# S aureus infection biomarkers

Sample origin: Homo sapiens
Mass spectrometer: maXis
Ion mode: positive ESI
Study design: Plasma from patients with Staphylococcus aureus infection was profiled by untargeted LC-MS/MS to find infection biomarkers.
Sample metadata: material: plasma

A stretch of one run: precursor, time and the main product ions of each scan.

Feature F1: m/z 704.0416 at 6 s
- 602.016 (I=9)
- 611.981 (I=6)
- 622.033 (I=6)
- 644.011 (I=100)
- 644.966 (I=6)
- 645.013 (I=17)

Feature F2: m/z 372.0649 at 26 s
- 135.003 (I=25)
- 160.983 (I=5)
- 191.039 (I=8)
- 191.075 (I=10)
- 192.019 (I=6)
- 193.095 (I=9)
- 196.034 (I=100)
- 197.033 (I=6)
- 202.993 (I=5)
- 221.006 (I=16)
- 372.065 (I=11)

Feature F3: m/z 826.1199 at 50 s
- 188.070 (I=44)
- 189.073 (I=4)
- 205.097 (I=10)
- 622.028 (I=100)
- 623.033 (I=13)

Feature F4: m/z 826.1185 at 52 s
- 146.060 (I=4)
- 188.069 (I=47)
- 189.071 (I=5)
- 205.095 (I=11)
- 622.025 (I=100)
- 623.030 (I=14)

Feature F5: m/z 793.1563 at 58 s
- 137.094 (I=5)
- 154.122 (I=25)
- 172.133 (I=100)
- 173.136 (I=12)

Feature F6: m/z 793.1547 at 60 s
- 137.096 (I=5)
- 154.122 (I=30)
- 172.132 (I=100)
- 173.136 (I=11)

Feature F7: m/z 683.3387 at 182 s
- 110.072 (I=15)
- 121.028 (I=12)
- 126.054 (I=24)
- 129.103 (I=15)
- 138.054 (I=29)
- 144.066 (I=38)
- 167.036 (I=22)
- 168.065 (I=25)
- 179.030 (I=19)
- 186.074 (I=45)
- 186.116 (I=12)
- 197.045 (I=27)
- 204.086 (I=42)
- 232.082 (I=17)
- 256.080 (I=16)
- 274.091 (I=100)
- 280.167 (I=10)
- 290.155 (I=14)
- 292.103 (I=16)
- 308.168 (I=17)
- 385.213 (I=11)
- 622.027 (I=18)

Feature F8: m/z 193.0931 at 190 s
- 94.066 (I=5)
- 103.054 (I=6)
- 105.072 (I=11)
- 106.041 (I=5)
- 106.064 (I=5)
- 107.045 (I=12)
- 120.045 (I=12)
- 120.080 (I=13)
- 121.067 (I=5)
- 130.030 (I=5)
- 130.065 (I=100)
- 131.068 (I=18)
- 135.044 (I=17)
- 148.077 (I=29)
- 149.078 (I=7)
- 170.979 (I=4)

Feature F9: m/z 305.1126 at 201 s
- 119.083 (I=4)
- 120.077 (I=14)
- 121.090 (I=7)
- 136.076 (I=16)
- 138.089 (I=16)
- 139.098 (I=4)
- 146.040 (I=4)
- 162.094 (I=5)
- 164.068 (I=12)
- 178.087 (I=8)
- 180.100 (I=100)
- 181.087 (I=5)
- 181.105 (I=15)
- 200.097 (I=4)
- 206.085 (I=5)
- 213.105 (I=15)
- 235.039 (I=5)
- 241.062 (I=6)
- 241.096 (I=20)
- 242.097 (I=5)
- 253.045 (I=9)

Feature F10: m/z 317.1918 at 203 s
- 145.016 (I=19)
- 163.033 (I=27)
- 181.040 (I=28)
- 186.099 (I=15)
- 189.045 (I=47)
- 196.093 (I=15)
- 207.053 (I=100)
- 208.057 (I=15)
- 213.103 (I=18)
- 225.061 (I=22)
- 233.031 (I=13)
- 233.069 (I=37)
- 241.094 (I=26)
- 251.080 (I=87)
- 252.089 (I=20)
- 262.139 (I=18)
- 265.088 (I=13)
- 271.137 (I=23)
- 277.097 (I=44)
- 293.148 (I=16)
- 315.159 (I=42)
- 317.196 (I=84)

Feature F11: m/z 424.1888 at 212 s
- 124.075 (I=11)
- 180.100 (I=100)
- 181.107 (I=13)
- 303.169 (I=8)
- 331.218 (I=6)

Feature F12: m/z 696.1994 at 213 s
- 87.047 (I=7)
- 89.060 (I=24)
- 133.086 (I=100)
- 134.088 (I=8)
- 135.092 (I=5)
- 159.101 (I=6)
- 175.095 (I=7)
- 177.112 (I=55)
- 178.114 (I=7)
- 221.139 (I=15)
- 239.154 (I=6)
- 267.176 (I=4)
- 283.177 (I=6)
- 309.190 (I=8)
- 353.217 (I=5)
- 397.237 (I=6)
- 399.265 (I=6)
- 679.420 (I=17)
- 680.419 (I=8)

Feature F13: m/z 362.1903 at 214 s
- 182.112 (I=22)
- 198.094 (I=7)
- 201.098 (I=6)
- 225.080 (I=17)
- 227.077 (I=12)
- 227.117 (I=7)
- 228.120 (I=7)
- 240.125 (I=8)
- 241.096 (I=11)
- 242.097 (I=13)
- 243.110 (I=8)
- 255.109 (I=16)
- 256.129 (I=8)
- 257.129 (I=11)
- 271.149 (I=27)
- 272.146 (I=8)
- 284.118 (I=11)
- 285.118 (I=7)
- 299.137 (I=100)
- 300.137 (I=26)
- 301.149 (I=7)
- 325.128 (I=7)

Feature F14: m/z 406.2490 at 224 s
- 147.079 (I=8)
- 148.088 (I=59)
- 200.037 (I=86)
- 228.068 (I=100)
- 271.110 (I=13)

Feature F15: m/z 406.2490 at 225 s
- 147.081 (I=5)
- 148.087 (I=61)
- 200.037 (I=92)
- 228.068 (I=100)
- 271.110 (I=12)

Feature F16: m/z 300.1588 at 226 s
- 110.095 (I=17)
- 156.100 (I=28)
- 180.101 (I=17)
- 181.068 (I=13)
- 182.097 (I=14)
- 199.087 (I=13)
- 199.124 (I=22)
- 209.103 (I=13)
- 210.092 (I=16)
- 211.087 (I=21)
- 212.096 (I=37)
- 213.106 (I=14)
- 225.102 (I=16)
- 226.076 (I=12)
- 227.077 (I=45)
- 227.119 (I=83)
- 228.115 (I=13)
- 238.084 (I=15)
- 240.090 (I=38)
- 241.094 (I=13)
- 255.113 (I=100)
- 300.155 (I=54)

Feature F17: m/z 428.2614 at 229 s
- 89.060 (I=5)
- 108.910 (I=4)
- 127.033 (I=4)
- 133.082 (I=5)
- 194.117 (I=100)
- 195.121 (I=8)
- 225.092 (I=4)
- 228.098 (I=6)
- 241.047 (I=4)
- 271.112 (I=5)
- 276.064 (I=5)
- 285.159 (I=8)
- 313.079 (I=4)
- 313.154 (I=50)
- 314.156 (I=12)
- 315.167 (I=13)
- 327.037 (I=6)
- 385.051 (I=6)

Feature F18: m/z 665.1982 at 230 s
- 241.099 (I=7)
- 255.112 (I=11)
- 283.107 (I=28)
- 301.118 (I=35)
- 302.120 (I=8)
- 323.100 (I=9)
- 333.061 (I=100)
- 334.066 (I=15)
- 335.065 (I=5)
- 357.142 (I=5)

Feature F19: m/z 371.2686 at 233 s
- 126.088 (I=5)
- 136.077 (I=4)
- 140.107 (I=4)
- 161.136 (I=3)
- 163.150 (I=4)
- 175.114 (I=4)
- 180.099 (I=8)
- 208.128 (I=4)
- 210.109 (I=4)
- 226.143 (I=4)
- 255.118 (I=11)
- 272.200 (I=5)
- 285.126 (I=4)
- 290.985 (I=4)
- 301.152 (I=4)
- 317.224 (I=6)
- 331.093 (I=11)
- 341.082 (I=4)
- 344.168 (I=4)
- 349.116 (I=6)
- 357.074 (I=4)
- 371.269 (I=100)

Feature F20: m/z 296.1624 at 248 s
- 110.058 (I=25)
- 120.083 (I=9)
- 124.074 (I=37)
- 136.077 (I=26)
- 164.073 (I=45)
- 166.086 (I=10)
- 178.080 (I=9)
- 179.092 (I=9)
- 180.099 (I=18)
- 211.123 (I=100)
- 212.128 (I=32)
- 225.137 (I=43)
- 226.142 (I=17)
- 239.156 (I=19)
- 265.132 (I=11)
- 269.132 (I=35)
- 270.136 (I=22)
- 271.141 (I=21)
- 272.150 (I=12)
- 283.145 (I=20)
- 285.156 (I=76)
- 286.168 (I=22)

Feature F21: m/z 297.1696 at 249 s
- 110.059 (I=23)
- 124.074 (I=37)
- 125.083 (I=11)
- 126.093 (I=11)
- 136.076 (I=22)
- 164.069 (I=25)
- 180.101 (I=13)
- 211.122 (I=53)
- 212.129 (I=24)
- 213.136 (I=6)
- 224.135 (I=7)
- 225.138 (I=21)
- 226.145 (I=11)
- 239.150 (I=7)
- 265.134 (I=8)
- 269.129 (I=17)
- 270.133 (I=22)
- 271.143 (I=30)
- 283.141 (I=23)
- 284.149 (I=12)
- 285.159 (I=100)
- 286.164 (I=17)

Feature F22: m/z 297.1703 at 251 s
- 110.058 (I=27)
- 122.060 (I=11)
- 124.074 (I=38)
- 125.082 (I=16)
- 126.090 (I=12)
- 136.073 (I=41)
- 164.070 (I=43)
- 180.101 (I=30)
- 210.114 (I=11)
- 211.121 (I=65)
- 212.128 (I=35)
- 225.139 (I=39)
- 226.144 (I=16)
- 239.153 (I=14)
- 269.126 (I=18)
- 270.135 (I=24)
- 271.142 (I=42)
- 272.149 (I=12)
- 283.146 (I=18)
- 284.156 (I=13)
- 285.158 (I=100)
- 286.158 (I=25)

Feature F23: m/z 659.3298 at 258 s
- 126.093 (I=9)
- 164.112 (I=8)
- 166.086 (I=17)
- 180.100 (I=17)
- 191.120 (I=8)
- 193.131 (I=10)
- 194.118 (I=11)
- 209.129 (I=32)
- 266.104 (I=43)
- 267.106 (I=10)
- 294.094 (I=44)
- 299.136 (I=10)
- 301.129 (I=9)
- 308.113 (I=11)
- 309.116 (I=9)
- 388.183 (I=9)
- 415.180 (I=16)
- 416.183 (I=13)
- 433.195 (I=100)
- 434.197 (I=30)
- 452.245 (I=20)
- 470.256 (I=11)

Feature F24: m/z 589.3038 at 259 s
- 180.104 (I=4)
- 256.124 (I=5)
- 297.125 (I=10)
- 298.126 (I=4)
- 299.138 (I=32)
- 300.138 (I=6)
- 329.149 (I=5)
- 343.165 (I=100)
- 344.173 (I=53)
- 345.183 (I=4)
- 348.204 (I=4)
- 392.194 (I=11)
- 404.193 (I=4)
- 462.199 (I=5)
- 464.220 (I=45)
- 465.225 (I=38)
- 466.234 (I=54)
- 467.237 (I=16)
- 558.020 (I=4)
- 589.303 (I=6)

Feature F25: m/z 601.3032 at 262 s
- 152.108 (I=5)
- 180.100 (I=7)
- 194.117 (I=43)
- 225.101 (I=4)
- 239.118 (I=4)
- 267.114 (I=25)
- 268.105 (I=9)
- 285.123 (I=100)
- 286.124 (I=13)
- 287.129 (I=4)
- 299.135 (I=22)
- 315.168 (I=7)
- 357.183 (I=8)
- 461.206 (I=32)
- 462.209 (I=10)
- 463.192 (I=5)
- 478.231 (I=99)
- 479.237 (I=18)
- 480.219 (I=4)
- 601.304 (I=4)

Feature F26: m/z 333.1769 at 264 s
- 106.065 (I=8)
- 107.087 (I=8)
- 134.060 (I=30)
- 148.075 (I=58)
- 149.082 (I=16)
- 176.067 (I=20)
- 180.101 (I=100)
- 181.105 (I=16)
- 194.079 (I=28)
- 208.098 (I=50)
- 209.099 (I=8)
- 210.091 (I=11)
- 211.094 (I=10)
- 213.104 (I=8)
- 225.105 (I=8)
- 227.112 (I=10)
- 228.119 (I=10)
- 229.114 (I=8)
- 271.113 (I=13)
- 272.108 (I=9)
- 285.110 (I=8)
- 287.133 (I=9)

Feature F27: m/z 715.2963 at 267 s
- 180.101 (I=5)
- 301.149 (I=5)
- 337.117 (I=100)
- 338.125 (I=19)
- 357.174 (I=6)
- 369.143 (I=84)
- 370.148 (I=27)
- 627.317 (I=5)
- 682.205 (I=4)

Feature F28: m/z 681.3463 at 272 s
- 166.085 (I=6)
- 190.088 (I=9)
- 192.101 (I=100)
- 193.104 (I=13)
- 194.117 (I=14)
- 204.101 (I=12)
- 205.099 (I=6)
- 220.094 (I=12)
- 264.084 (I=20)
- 266.102 (I=31)
- 301.155 (I=35)
- 302.155 (I=9)
- 303.168 (I=12)
- 315.096 (I=8)
- 317.187 (I=12)
- 327.170 (I=9)
- 333.142 (I=11)
- 343.164 (I=17)
- 344.171 (I=8)
- 389.170 (I=14)
- 494.264 (I=7)
- 556.263 (I=8)

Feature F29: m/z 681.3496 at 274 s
- 166.083 (I=7)
- 190.085 (I=8)
- 192.101 (I=100)
- 193.104 (I=15)
- 194.117 (I=17)
- 204.101 (I=12)
- 220.097 (I=12)
- 264.085 (I=18)
- 266.103 (I=28)
- 299.138 (I=10)
- 301.154 (I=30)
- 302.158 (I=7)
- 303.171 (I=12)
- 315.095 (I=9)
- 317.109 (I=8)
- 317.186 (I=14)
- 333.145 (I=10)
- 343.164 (I=18)
- 389.167 (I=15)
- 429.163 (I=10)
- 461.153 (I=7)
- 556.265 (I=7)

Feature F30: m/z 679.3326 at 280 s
- 166.084 (I=10)
- 192.101 (I=100)
- 193.105 (I=12)
- 194.118 (I=11)
- 204.101 (I=10)
- 220.095 (I=15)
- 264.086 (I=21)
- 266.101 (I=35)
- 301.153 (I=21)
- 303.171 (I=11)
- 317.184 (I=11)
- 319.200 (I=6)
- 327.170 (I=5)
- 343.166 (I=17)
- 344.169 (I=7)
- 357.180 (I=6)
- 389.169 (I=13)
- 411.154 (I=6)
- 429.166 (I=9)
- 492.244 (I=5)
- 494.266 (I=7)
- 554.248 (I=6)
